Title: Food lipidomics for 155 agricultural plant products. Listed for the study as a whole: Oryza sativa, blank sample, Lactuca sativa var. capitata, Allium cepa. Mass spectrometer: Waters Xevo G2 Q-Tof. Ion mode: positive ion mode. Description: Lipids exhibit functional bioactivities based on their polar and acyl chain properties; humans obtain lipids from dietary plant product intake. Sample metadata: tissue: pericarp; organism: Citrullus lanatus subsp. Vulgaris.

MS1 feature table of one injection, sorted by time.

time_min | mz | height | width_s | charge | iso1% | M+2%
10.09 | 155.116 | 7.2e2 | 2 | - | - | -
10.09 | 939.854 | 3.2e2 | 2 | - | - | -
10.10 | 183.150 | 1.2e3 | 6 | - | - | -
10.10 | 1001.696 | 5.9e2 | 3 | - | - | -
10.10 | 427.381 | 5.9e2 | 5 | - | - | -
10.10 | 279.160 | 8.3e2 | 2 | - | - | -
10.10 | 999.709 | 5.4e2 | 2 | - | - | -
10.10 | 951.823 | 3.7e2 | 4 | - | - | -
10.11 | 301.214 | 5.3e2 | 2 | - | - | -
10.11 | 419.311 | 3.2e2 | 3 | - | - | -
10.12 | 171.153 | 6.9e2 | 3 | - | - | -
10.12 | 951.838 | 5.4e2 | 3 | - | - | -
10.12 | 251.189 | 4.3e2 | 2 | - | - | -
10.12 | 894.551 | 3.3e2 | 2 | - | - | -
10.13 | 953.889 | 7.3e2 | 3 | - | - | -
10.13 | 871.572 | 5.8e2 | 2 | - | - | -
10.13 | 183.152 | 8.3e2 | 3 | - | - | -
10.13 | 167.035 | 4.1e2 | 4 | - | - | -
10.13 | 207.155 | 3.5e2 | 3 | - | - | -
10.14 | 170.130 | 1.4e3 | 12 | - | - | -
10.14 | 155.119 | 5.5e2 | 3 | - | - | -
10.14 | 301.219 | 4.0e2 | 4 | - | - | -
10.14 | 142.122 | 3.3e2 | 4 | - | - | -
10.14 | 409.379 | 6.1e2 | 6 | - | - | -
10.14 | 1059.993 | 5.2e2 | 2 | - | - | -
10.14 | 939.865 | 3.5e2 | 1 | - | - | -
10.14 | 129.110 | 3.4e2 | 4 | - | - | -
10.15 | 188.956 | 7.7e2 | 3 | - | - | -
10.15 | 912.856 | 6.8e2 | 1 | - | - | -
10.15 | 951.867 | 6.2e2 | 6 | - | - | -
10.15 | 450.348 | 5.7e2 | 2 | - | - | -
10.15 | 1002.696 | 4.1e2 | 5 | - | - | -
10.15 | 652.710 | 3.8e2 | 2 | - | - | -
10.16 | 1001.737 | 5.9e2 | 2 | - | - | -
10.16 | 938.875 | 4.4e2 | 2 | - | - | -
10.16 | 635.670 | 3.3e2 | 3 | - | - | -
10.16 | 114.091 | 5.8e2 | 2 | - | - | -
10.16 | 158.154 | 5.0e2 | 8 | - | - | -
10.16 | 129.103 | 5.1e2 | 3 | - | - | -
10.16 | 653.694 | 4.8e2 | 1 | - | - | -
10.17 | 190.961 | 8.4e2 | 3 | - | - | -
10.17 | 952.851 | 6.8e2 | 3 | - | - | -
10.18 | 958.862 | 3.7e2 | 8 | - | - | -
10.18 | 1059.001 | 3.9e2 | 3 | - | - | -
10.18 | 111.090 | 3.6e2 | 1 | - | - | -
10.19 | 301.215 | 6.0e2 | 2 | - | - | -
10.19 | 886.846 | 4.0e2 | 4 | - | - | -
10.19 | 167.037 | 3.4e2 | 3 | - | - | -
10.19 | 884.839 | 7.9e2 | 4 | - | - | -
10.19 | 125.109 | 5.5e2 | 6 | - | - | -
10.19 | 690.501 | 3.5e2 | 4 | - | - | -
10.20 | 936.881 | 8.9e2 | 2 | - | - | -
10.20 | 279.162 | 5.4e2 | 3 | - | - | -
10.20 | 156.134 | 5.3e2 | 1 | - | - | -
10.20 | 219.169 | 5.0e2 | 2 | - | - | -
10.20 | 978.923 | 3.4e2 | 2 | - | - | -
10.20 | 155.119 | 7.0e2 | 2 | - | - | -
10.20 | 151.121 | 6.2e2 | 3 | - | - | -
10.20 | 450.354 | 3.5e2 | 2 | - | - | -
10.21 | 125.104 | 7.0e2 | 4 | - | - | -
10.21 | 151.128 | 4.7e2 | 3 | - | - | -
10.21 | 199.172 | 4.3e2 | 1 | - | - | -
10.22 | 392.283 | 6.8e2 | 4 | - | - | -
10.22 | 885.842 | 6.1e2 | 4 | - | - | -
10.22 | 156.118 | 3.3e2 | 2 | - | - | -
10.22 | 908.864 | 7.7e2 | 3 | - | - | -
10.22 | 934.868 | 6.2e2 | 2 | - | - | -
10.22 | 893.533 | 3.1e2 | 5 | - | - | -
10.23 | 429.372 | 3.2e2 | 1 | - | - | -
10.23 | 937.884 | 4.5e2 | 6 | - | - | -
10.23 | 167.033 | 3.9e2 | 2 | - | - | -
10.23 | 946.885 | 3.6e2 | 2 | - | - | -
10.23 | 926.882 | 3.3e2 | 3 | - | - | -
10.23 | 1048.905 | 6.5e2 | 1 | - | - | -
10.23 | 151.125 | 5.8e2 | 2 | - | - | -
10.24 | 171.147 | 6.7e2 | 4 | - | - | -
10.24 | 207.161 | 4.4e2 | 2 | - | - | -
10.24 | 908.854 | 7.9e2 | 3 | 1 | 80 | -
10.24 | 151.122 | 7.0e2 | 3 | - | - | -
10.24 | 936.881 | 3.7e2 | 3 | - | - | -
10.24 | 156.110 | 3.7e2 | 6 | - | - | -
10.25 | 950.913 | 3.3e2 | 2 | - | - | -
10.25 | 409.389 | 6.0e2 | 4 | - | - | -
10.25 | 1017.915 | 5.6e2 | 4 | - | - | -
10.25 | 156.134 | 3.8e2 | 2 | - | - | -
10.26 | 183.149 | 1.1e3 | 5 | - | - | -
10.26 | 1018.936 | 9.2e2 | 4 | - | - | -
10.26 | 1019.920 | 3.4e2 | 3 | - | - | -
10.26 | 1049.902 | 4.6e2 | 2 | 1 | 55 | -
10.27 | 1048.918 | 6.1e2 | 2 | - | - | -
10.27 | 758.562 | 4.3e2 | 3 | - | - | -
10.27 | 450.358 | 4.9e2 | 5 | - | - | -
10.27 | 149.024 | 9.6e2 | 6 | - | - | -
10.28 | 392.287 | 7.2e2 | 2 | - | - | -
10.28 | 810.741 | 3.2e2 | 1 | - | - | -
10.28 | 409.377 | 7.7e2 | 2 | - | - | -
10.29 | 151.126 | 4.1e2 | 3 | - | - | -
10.29 | 128.107 | 9.4e2 | 4 | - | - | -
10.29 | 992.862 | 8.2e2 | 2 | - | - | -
10.29 | 908.824 | 4.4e2 | 3 | - | - | -
10.29 | 167.038 | 3.5e2 | 4 | - | - | -
10.30 | 151.118 | 4.8e2 | 3 | - | - | -
10.30 | 207.160 | 3.7e2 | 4 | - | - | -
10.31 | 155.119 | 7.8e2 | 6 | - | - | -
10.31 | 142.123 | 7.1e2 | 3 | - | - | -
10.31 | 427.365 | 3.5e2 | 3 | - | - | -
10.31 | 279.164 | 4.9e2 | 4 | - | - | -
10.31 | 450.348 | 4.3e2 | 2 | - | - | -
10.31 | 338.342 | 4.0e2 | 8 | - | - | -
10.31 | 167.033 | 4.0e2 | 1 | - | - | -
10.31 | 111.089 | 3.5e2 | 2 | - | - | -
10.32 | 450.356 | 8.8e2 | 1 | - | - | -
10.32 | 976.890 | 8.1e2 | 2 | - | - | -
10.32 | 1041.711 | 3.3e2 | 3 | - | - | -
10.33 | 301.216 | 6.1e2 | 7 | - | - | -
10.33 | 199.171 | 5.5e2 | 2 | - | - | -
10.33 | 952.856 | 4.6e2 | 3 | - | - | -
10.33 | 129.100 | 3.5e2 | 3 | - | - | -
10.34 | 392.290 | 6.4e2 | 2 | - | - | -
10.34 | 992.876 | 5.8e2 | 2 | - | - | -
10.35 | 991.858 | 7.1e2 | 2 | - | - | -
10.35 | 137.107 | 4.9e2 | 1 | - | - | -
10.35 | 151.125 | 7.0e2 | 2 | - | - | -
10.36 | 114.092 | 6.5e2 | 1 | - | - | -
10.36 | 427.375 | 5.7e2 | 4 | - | - | -
10.37 | 156.134 | 4.4e2 | 2 | - | - | -
10.37 | 111.094 | 3.7e2 | 3 | - | - | -
10.38 | 167.030 | 4.9e2 | 2 | - | - | -
10.38 | 171.116 | 4.8e2 | 2 | - | - | -
10.38 | 183.150 | 9.0e2 | 7 | - | - | -
10.38 | 139.123 | 8.3e2 | 4 | - | - | -
10.39 | 129.103 | 4.8e2 | 2 | - | - | -
10.39 | 188.205 | 4.6e2 | 3 | - | - | -
10.40 | 712.480 | 5.0e2 | 3 | - | - | -
10.41 | 427.370 | 8.4e2 | 2 | - | - | -
10.41 | 139.127 | 3.2e2 | 3 | - | - | -
10.41 | 155.118 | 7.7e2 | 10 | - | - | -
10.41 | 871.576 | 3.5e2 | 3 | - | - | -
10.42 | 301.216 | 6.8e2 | 2 | - | - | -
10.42 | 649.679 | 6.1e2 | 5 | - | - | -
10.42 | 963.918 | 3.3e2 | 2 | - | - | -
10.42 | 190.961 | 7.1e2 | 2 | - | - | -
10.42 | 922.877 | 6.5e2 | 4 | - | - | -
10.43 | 649.686 | 8.0e2 | 2 | - | - | -
10.43 | 129.107 | 4.1e2 | 2 | - | - | -
10.43 | 668.714 | 3.6e2 | 4 | - | - | -
10.43 | 183.149 | 1.0e3 | 5 | - | - | -
10.44 | 960.914 | 3.6e2 | 2 | - | - | -
10.44 | 1360.360 | 3.2e2 | 3 | - | - | -
10.44 | 142.121 | 6.7e2 | 4 | - | - | -
10.44 | 158.157 | 4.5e2 | 4 | - | - | -
10.44 | 690.510 | 3.8e2 | 5 | - | - | -
10.44 | 961.894 | 3.6e2 | 3 | - | - | -
10.44 | 146.117 | 3.5e2 | 2 | - | - | -
10.45 | 171.155 | 5.6e2 | 2 | - | - | -
10.45 | 167.034 | 4.2e2 | 5 | - | - | -
10.45 | 1316.394 | 3.4e2 | 2 | - | - | -
10.45 | 219.179 | 3.3e2 | 4 | - | - | -
10.45 | 410.400 | 4.6e2 | 2 | - | - | -
10.45 | 708.747 | 3.4e2 | 3 | - | - | -
10.45 | 410.385 | 8.3e2 | 5 | - | - | -
10.45 | 710.652 | 5.9e2 | 2 | - | - | -
10.45 | 960.892 | 3.9e2 | 2 | - | - | -
10.46 | 279.158 | 3.9e2 | 2 | - | - | -
10.46 | 427.379 | 6.9e2 | 9 | 1 | 34 | -
10.46 | 928.866 | 5.0e2 | 2 | - | - | -
10.47 | 923.876 | 3.3e2 | 5 | - | - | -
10.48 | 948.893 | 6.7e2 | 3 | 1 | 32 | -
10.49 | 929.882 | 3.3e2 | 4 | - | - | -
10.50 | 171.148 | 9.7e2 | 4 | - | - | -
10.50 | 940.893 | 4.2e2 | 2 | - | - | -
10.50 | 871.577 | 3.8e2 | 9 | 1 | 86 | -
10.50 | 690.530 | 3.3e2 | 3 | - | - | -
10.51 | 922.883 | 5.2e2 | 4 | - | - | -
10.51 | 392.296 | 4.9e2 | 2 | - | - | -
10.51 | 199.166 | 3.7e2 | 3 | - | - | -
10.51 | 171.130 | 3.7e2 | 2 | - | - | -
10.51 | 149.022 | 8.7e2 | 1 | - | - | -
10.51 | 912.841 | 1.1e3 | 1 | - | - | -
10.51 | 131.105 | 4.2e2 | 1 | - | - | -
10.51 | 171.153 | 3.6e2 | 1 | - | - | -
10.51 | 927.890 | 3.4e2 | 6 | - | - | -
10.51 | 338.338 | 3.4e2 | 5 | - | - | -
10.52 | 758.549 | 4.2e2 | 2 | - | - | -
10.52 | 912.854 | 9.8e2 | 3 | - | - | -
10.52 | 155.115 | 6.9e2 | 4 | - | - | -
10.52 | 279.157 | 4.1e2 | 1 | - | - | -
10.52 | 156.137 | 3.4e2 | 2 | - | - | -
10.53 | 939.912 | 4.2e2 | 3 | - | - | -
10.53 | 850.772 | 3.8e2 | 3 | - | - | -
10.54 | 301.218 | 5.7e2 | 7 | - | - | -
10.54 | 129.104 | 4.5e2 | 4 | - | - | -
10.54 | 948.875 | 3.3e2 | 6 | - | - | -
10.54 | 927.854 | 4.6e2 | 3 | - | - | -
10.54 | 989.931 | 3.4e2 | 2 | - | - | -
10.54 | 915.881 | 3.4e2 | 1 | - | - | -
10.54 | 914.865 | 9.3e2 | 3 | - | - | -
10.54 | 913.865 | 3.8e2 | 6 | - | - | -
10.54 | 419.307 | 3.4e2 | 2 | - | - | -
10.54 | 129.067 | 3.2e2 | 2 | - | - | -
